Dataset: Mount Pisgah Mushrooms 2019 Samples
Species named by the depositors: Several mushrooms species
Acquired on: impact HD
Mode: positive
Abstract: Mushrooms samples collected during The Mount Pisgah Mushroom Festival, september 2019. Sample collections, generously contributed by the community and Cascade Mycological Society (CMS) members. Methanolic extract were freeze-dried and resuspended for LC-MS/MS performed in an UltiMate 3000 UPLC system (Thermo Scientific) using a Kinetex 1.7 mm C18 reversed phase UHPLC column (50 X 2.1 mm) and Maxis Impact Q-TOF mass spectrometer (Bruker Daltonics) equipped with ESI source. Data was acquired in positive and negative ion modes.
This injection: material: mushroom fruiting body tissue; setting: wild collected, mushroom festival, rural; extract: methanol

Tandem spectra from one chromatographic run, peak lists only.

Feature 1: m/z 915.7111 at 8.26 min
317.1986[23]
318.2003[3]
635.4655[13]
636.4803[8]
745.4824[8]
746.4929[4]
911.7614[4]
913.7495[6]
913.8141[4]
915.7130[100]

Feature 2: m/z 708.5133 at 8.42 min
439.1996[14]
495.2618[67]
496.2643[32]
551.3286[100]
552.3327[36]
553.3318[9]
607.3924[98]
608.3940[22]
663.4536[77]
664.4555[29]

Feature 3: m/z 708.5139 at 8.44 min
439.1968[12]
495.2624[80]
496.2659[23]
551.3279[100]
552.3328[39]
607.3906[98]
608.3932[42]
609.3967[12]
663.4547[72]
664.4592[30]

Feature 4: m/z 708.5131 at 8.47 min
439.1980[15]
495.2623[69]
496.2663[20]
551.3262[75]
552.3317[36]
607.3918[100]
608.3939[38]
609.3972[10]
663.4542[67]
664.4600[39]

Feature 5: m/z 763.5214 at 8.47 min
101.0419[100]
102.0441[9]
102.0986[8]
120.9392[7]
163.9856[18]
184.0545[12]
575.5061[12]
602.5251[7]
603.5385[18]
625.5179[7]

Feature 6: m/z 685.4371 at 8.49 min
685.4369[100]
685.5599[1]
685.6400[1]

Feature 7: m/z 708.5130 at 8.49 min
439.1993[13]
495.2629[80]
496.2660[27]
551.3275[100]
552.3278[39]
607.3915[95]
608.3918[40]
663.4539[73]
664.4564[39]
665.4619[11]

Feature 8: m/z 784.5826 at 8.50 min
105.0409[10]
122.0696[10]
124.0603[11]
184.0530[100]
185.0556[5]
551.3282[4]
607.3871[6]
663.4473[3]
782.5736[4]
784.5862[5]

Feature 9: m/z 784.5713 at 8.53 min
105.0410[14]
122.0698[16]
124.0607[18]
184.0531[100]
185.0555[6]
551.3301[7]
607.3939[8]
608.3905[5]
663.4535[9]
664.4573[7]

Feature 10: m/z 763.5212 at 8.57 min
101.0418[100]
102.0458[8]
104.0790[12]
163.9863[16]
184.0519[25]
461.2388[5]
602.5319[8]
603.5310[28]
625.5092[6]
763.5259[6]

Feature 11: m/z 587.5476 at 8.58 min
123.0147[3]
176.0453[4]
184.9595[2]
221.0949[2]
283.2747[2]
351.1681[2]
433.2655[2]
585.4506[2]
585.5248[3]
587.5478[100]

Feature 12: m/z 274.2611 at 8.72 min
88.0437[4]
102.0621[7]
106.0582[13]
179.0673[6]
203.0670[4]
230.2279[5]
254.2305[6]
256.2481[16]
257.2535[8]
274.2612[100]

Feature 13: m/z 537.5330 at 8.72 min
176.0460[2]
281.2823[17]
282.2662[100]
283.2694[23]
284.2718[3]
299.2937[31]
300.2997[4]
537.5287[3]

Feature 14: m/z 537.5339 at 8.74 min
162.0264[2]
281.2820[18]
282.2661[100]
283.2697[18]
284.2730[3]
299.2936[24]
300.2950[4]
537.5322[4]

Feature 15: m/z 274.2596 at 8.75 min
88.0439[10]
91.0251[3]
106.0591[13]
148.0659[4]
155.0638[4]
191.0670[8]
254.2310[7]
256.2502[21]
257.2545[3]
274.2597[100]

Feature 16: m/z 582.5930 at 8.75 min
123.0155[3]
176.0447[3]
281.2816[26]
282.2659[100]
283.2697[21]
299.2942[45]
300.2971[8]
521.5274[2]
537.5331[15]
538.5400[7]

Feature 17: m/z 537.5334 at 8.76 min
162.0271[2]
281.2817[19]
282.2662[100]
283.2685[21]
284.2735[3]
299.2947[16]
300.2980[5]

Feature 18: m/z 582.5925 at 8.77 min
162.0258[3]
176.0470[3]
195.0822[3]
281.2816[27]
282.2668[100]
283.2697[13]
299.2936[44]
300.2941[10]
537.5329[15]
538.5343[8]

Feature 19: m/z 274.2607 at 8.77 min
70.0320[5]
88.0432[8]
102.0600[6]
105.0415[7]
106.0575[12]
230.1261[6]
230.2304[10]
254.2391[5]
256.2502[18]
274.2598[100]

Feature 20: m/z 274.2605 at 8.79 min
70.0299[4]
88.0444[7]
105.0417[5]
106.0587[9]
117.0432[6]
233.1155[4]
254.2337[5]
256.2490[15]
257.2567[4]
274.2609[100]

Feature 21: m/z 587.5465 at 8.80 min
133.9935[4]
176.0445[4]
177.0455[2]
184.9587[4]
191.0103[3]
209.0622[3]
300.3046[3]
321.1185[2]
585.5357[4]
587.5490[100]

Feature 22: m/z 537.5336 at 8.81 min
162.0280[8]
176.0436[13]
181.0618[6]
281.2826[24]
282.2669[100]
283.2693[21]
299.2951[20]
311.2861[7]
535.3815[5]
537.5258[6]

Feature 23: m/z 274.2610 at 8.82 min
88.0444[7]
91.0225[3]
102.0621[6]
106.0577[7]
117.0416[6]
178.0581[5]
212.2164[5]
256.2509[26]
257.2473[4]
274.2612[100]

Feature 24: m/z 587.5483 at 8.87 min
133.9935[3]
181.0675[2]
237.0935[2]
275.1206[2]
279.0979[2]
311.1306[3]
585.2748[2]
585.4673[3]
585.5352[4]
587.5491[100]

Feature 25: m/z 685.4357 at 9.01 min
176.0455[3]
264.2583[10]
265.2394[6]
282.2665[15]
300.2775[10]
666.6436[18]
667.6449[6]
683.4295[4]
683.6292[4]
685.4362[100]

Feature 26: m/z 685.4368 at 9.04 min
176.0457[5]
264.2541[13]
282.2662[26]
300.2759[7]
648.6306[6]
666.6379[18]
667.6470[11]
682.2856[4]
683.6338[6]
685.4339[100]

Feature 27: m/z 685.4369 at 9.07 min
176.0448[5]
264.2538[8]
265.2557[5]
282.2648[16]
283.2686[4]
300.2818[9]
648.6273[4]
666.6400[15]
667.6472[8]
685.4369[100]

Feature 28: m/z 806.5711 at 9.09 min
146.9576[100]
184.0530[51]
207.9799[23]
621.4851[44]
623.5021[61]
745.4824[34]
747.4973[52]
748.4982[25]
804.5541[50]
806.5693[69]

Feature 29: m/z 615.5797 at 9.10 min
123.0161[1]
137.0368[2]
176.0456[4]
207.0785[1]
209.0610[1]
213.0096[1]
235.1254[1]
251.1038[1]
613.3397[4]
615.5797[100]

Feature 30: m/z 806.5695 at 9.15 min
146.9580[100]
184.0533[66]
207.9796[71]
621.4863[51]
623.5009[56]
624.5067[23]
745.4777[33]
747.4964[49]
804.5543[40]
806.5716[65]

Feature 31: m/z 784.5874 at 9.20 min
184.0529[100]
185.0562[7]
207.9796[17]
601.5185[5]
603.5338[13]
604.5355[3]
782.5719[3]
784.5881[4]

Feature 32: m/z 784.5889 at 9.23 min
184.0530[100]
185.0561[6]
207.9797[23]
575.5024[2]
577.5188[3]
601.5173[6]
603.5344[15]
604.5381[5]
782.5729[4]
784.5857[4]

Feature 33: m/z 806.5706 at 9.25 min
146.9579[86]
184.0533[40]
207.9798[100]
621.4843[35]
623.5009[48]
719.4629[26]
745.4803[27]
747.4948[35]
804.5544[35]
806.5709[52]

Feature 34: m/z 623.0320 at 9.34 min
393.9633[16]
413.9689[10]
415.9684[12]
455.9834[18]
475.9889[17]
477.9875[26]
540.0034[86]
541.0064[9]
558.0151[25]
623.0323[100]

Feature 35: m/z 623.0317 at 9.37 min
331.9431[9]
393.9641[14]
413.9700[11]
415.9650[13]
455.9809[13]
475.9883[16]
477.9846[29]
540.0024[70]
558.0145[27]
623.0309[100]

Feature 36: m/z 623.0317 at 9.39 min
393.9633[14]
413.9705[11]
415.9673[9]
455.9820[14]
475.9900[15]
477.9856[33]
540.0043[82]
541.0043[9]
558.0172[23]
623.0325[100]

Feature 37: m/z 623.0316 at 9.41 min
331.9424[10]
393.9630[15]
413.9711[13]
415.9637[14]
455.9826[18]
475.9893[18]
477.9851[32]
540.0037[77]
558.0150[28]
623.0320[100]

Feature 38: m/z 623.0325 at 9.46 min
393.9634[16]
413.9714[7]
415.9687[10]
455.9831[13]
475.9885[14]
477.9842[27]
540.0034[70]
541.0052[10]
558.0142[25]
623.0317[100]

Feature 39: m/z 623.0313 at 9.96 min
393.9642[16]
413.9705[11]
415.9660[9]
455.9822[14]
475.9906[18]
477.9851[31]
540.0044[80]
541.0081[10]
558.0156[27]
623.0314[100]

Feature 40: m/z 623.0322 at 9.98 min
393.9623[21]
413.9698[12]
415.9669[13]
455.9821[18]
475.9904[18]
477.9842[34]
540.0037[91]
541.0074[11]
558.0150[28]
623.0314[100]

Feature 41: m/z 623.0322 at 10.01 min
393.9625[15]
413.9722[11]
415.9667[11]
455.9825[15]
475.9897[18]
477.9850[31]
540.0040[82]
541.0079[8]
558.0151[26]
623.0315[100]
